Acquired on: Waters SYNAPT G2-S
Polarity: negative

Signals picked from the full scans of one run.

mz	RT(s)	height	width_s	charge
576.330	647	2.1e3	5	-
283.110	647	1.9e3	9	-
686.366	647	1.2e3	11	1
588.328	647	1.1e3	14	1
901.509	647	8.1e2	13	-
846.543	647	8.0e2	12	-
834.433	647	7.5e2	6	-
804.477	647	6.9e2	44	-
646.371	647	6.6e2	21	-
216.853	647	5.6e2	29	-
906.546	647	5.2e2	46	-
136.892	647	5.1e2	37	-
662.365	647	4.9e2	17	-
845.569	647	4.0e2	13	-
648.350	647	3.6e2	5	-
884.562	647	3.6e2	11	-
505.270	648	1.4e3	12	1
812.514	648	9.3e2	17	-
457.250	648	6.8e2	15	-
692.374	648	5.3e2	27	-
590.343	648	4.6e2	15	-
826.430	648	4.3e2	25	-
562.313	650	2.0e3	5	-
816.572	650	2.0e3	31	-
718.530	650	1.9e3	61	-
899.541	650	1.1e3	43	-
796.576	650	8.7e2	21	-
834.419	650	8.2e2	12	-
856.458	650	8.1e2	28	-
1024.481	650	7.6e2	27	-
870.477	650	6.3e2	49	-
743.483	650	5.7e2	48	-
860.434	650	5.6e2	27	-
734.383	650	5.1e2	8	-
664.417	651	2.2e3	3	-
662.329	651	1.6e3	14	1
818.448	651	1.1e3	58	-
812.504	651	1.1e3	33	-
963.501	651	7.5e2	41	1
1028.511	651	7.0e2	33	1
807.579	651	6.3e2	43	-
775.475	651	4.8e2	9	-
720.369	651	4.8e2	10	-
507.286	651	4.6e2	11	-
861.504	651	3.4e2	9	-
704.375	652	3.0e3	16	1
732.371	652	1.2e3	13	1
451.204	652	9.5e2	10	-
929.496	652	6.9e2	34	-
764.400	652	6.3e2	26	-
780.513	652	5.9e2	16	-
872.474	652	5.5e2	21	-
881.490	652	5.4e2	17	-
847.541	652	4.7e2	12	-
752.546	652	4.5e2	25	-
879.567	652	4.0e2	11	-
917.535	652	3.9e2	16	-
706.390	653	1.1e3	24	-
792.488	653	8.3e2	15	-
877.487	653	6.5e2	21	-
814.550	654	1.1e3	27	-
889.478	654	7.7e2	14	-
904.482	654	7.2e2	44	1
830.497	654	6.1e2	13	-
853.487	654	5.2e2	28	-
813.509	654	5.2e2	19	-
850.439	654	4.5e2	10	-
638.364	654	4.3e2	7	-
848.540	655	2.3e3	33	-
818.554	655	1.5e3	11	-
700.382	655	1.1e3	5	1
852.469	655	6.5e2	40	-
574.447	655	5.3e2	18	-
821.561	655	5.3e2	15	-
604.360	655	5.3e2	11	-
880.475	655	4.7e2	8	-
815.491	655	4.6e2	15	-
873.474	655	4.4e2	10	-
919.548	655	4.3e2	25	-
923.538	655	4.0e2	11	-
736.401	655	3.9e2	10	-
889.448	656	1.1e3	15	-
838.554	656	5.6e2	45	-
856.495	656	4.2e2	15	-
596.320	657	2.0e3	15	1
676.343	657	1.2e3	13	-
788.545	657	8.6e2	11	-
602.345	657	7.8e2	14	-
652.381	657	6.8e2	6	-
903.588	657	6.4e2	11	-
756.397	657	5.6e2	9	-
722.383	657	4.9e2	8	-
928.479	657	4.9e2	11	-
693.421	657	4.7e2	8	-
881.607	657	4.3e2	10	-
632.354	658	2.7e3	5	1
813.418	658	1.4e3	26	-
634.334	658	1.2e3	14	1
817.575	658	9.7e2	15	-
794.510	658	8.6e2	9	-
636.347	658	7.7e2	9	-
728.520	658	7.3e2	51	-
668.374	658	7.0e2	5	-
872.488	658	5.4e2	16	-
871.488	658	5.0e2	13	-
921.493	658	4.6e2	24	-
712.380	658	4.4e2	11	-
796.532	658	4.4e2	10	-
618.342	658	3.4e2	9	-
843.462	659	1.6e3	34	1
956.615	659	7.2e2	23	-
898.494	659	6.0e2	9	-
649.362	659	5.6e2	9	-
525.279	659	4.2e2	28	-
839.559	659	3.7e2	10	-
896.555	661	3.0e3	70	1
672.385	661	2.7e3	6	-
888.460	661	2.3e3	16	-
898.538	661	2.1e3	26	-
921.564	661	2.0e3	42	-
793.497	661	1.8e3	27	-
791.483	661	1.7e3	49	-
740.409	661	1.6e3	8	1
869.525	661	1.5e3	38	-
843.513	661	1.4e3	57	1
875.466	661	1.2e3	17	-
814.520	661	1.2e3	7	1
872.547	661	1.0e3	20	-
841.548	661	1.0e3	25	-
746.385	661	9.2e2	15	-
459.293	661	8.8e2	11	-
844.563	661	8.2e2	74	1
824.458	661	7.8e2	14	-
690.361	661	7.5e2	22	1
861.442	661	7.1e2	15	-
830.516	661	6.9e2	38	-
472.268	661	6.3e2	9	-
574.450	661	6.3e2	30	-
677.347	661	5.6e2	11	-
901.551	661	5.5e2	11	-
860.561	661	5.2e2	31	-
803.505	661	5.2e2	17	-
823.528	661	4.8e2	33	-
476.277	661	4.4e2	23	-
775.468	661	4.0e2	14	-
754.536	661	3.9e2	17	-
518.265	661	3.9e2	7	-
873.506	661	3.5e2	16	-
812.416	662	3.2e3	23	-
878.564	662	2.2e3	39	-
506.324	662	2.0e3	4	-
869.473	662	1.3e3	34	-
718.538	662	1.2e3	8	-
849.543	662	1.1e3	13	-
770.501	662	1.1e3	28	-
868.566	662	7.1e2	26	-
726.509	662	5.7e2	8	-
828.465	662	5.6e2	10	-
722.390	662	5.1e2	8	-
898.476	662	5.0e2	22	-
870.462	662	4.7e2	9	-
790.417	662	4.0e2	7	-
776.525	662	3.7e2	11	-
919.489	662	3.6e2	22	-
544.304	663	1.4e3	20	1
858.473	663	9.8e2	22	1
840.574	663	9.8e2	31	-
900.492	663	7.6e2	24	-
760.401	663	5.8e2	28	-
900.551	664	1.1e3	22	-
776.547	664	9.4e2	22	-
816.531	664	8.5e2	7	-
879.498	664	8.3e2	36	1
802.498	664	8.2e2	45	-
781.557	664	7.0e2	31	-
848.454	664	6.5e2	16	-
648.351	664	5.7e2	28	-
852.496	664	4.6e2	27	-
830.483	664	3.8e2	11	-
794.498	665	1.6e3	23	-
814.539	665	1.2e3	13	-
892.530	665	5.6e2	45	-
602.445	665	5.5e2	46	-
658.370	665	4.6e2	6	-
919.447	665	4.2e2	10	-
781.515	665	3.5e2	14	-
548.295	666	2.8e3	5	-
578.238	666	2.8e3	4	-
769.498	666	1.6e3	52	-
870.547	666	1.1e3	14	-
636.349	666	1.0e3	14	1
845.525	666	8.7e2	44	1
676.415	666	6.9e2	7	-
922.535	666	6.6e2	33	-
590.443	666	6.0e2	28	-
345.205	666	5.1e2	5	-
957.621	666	4.4e2	33	-
795.499	667	1.3e3	15	-
880.477	667	8.4e2	11	-
562.338	667	7.7e2	4	-
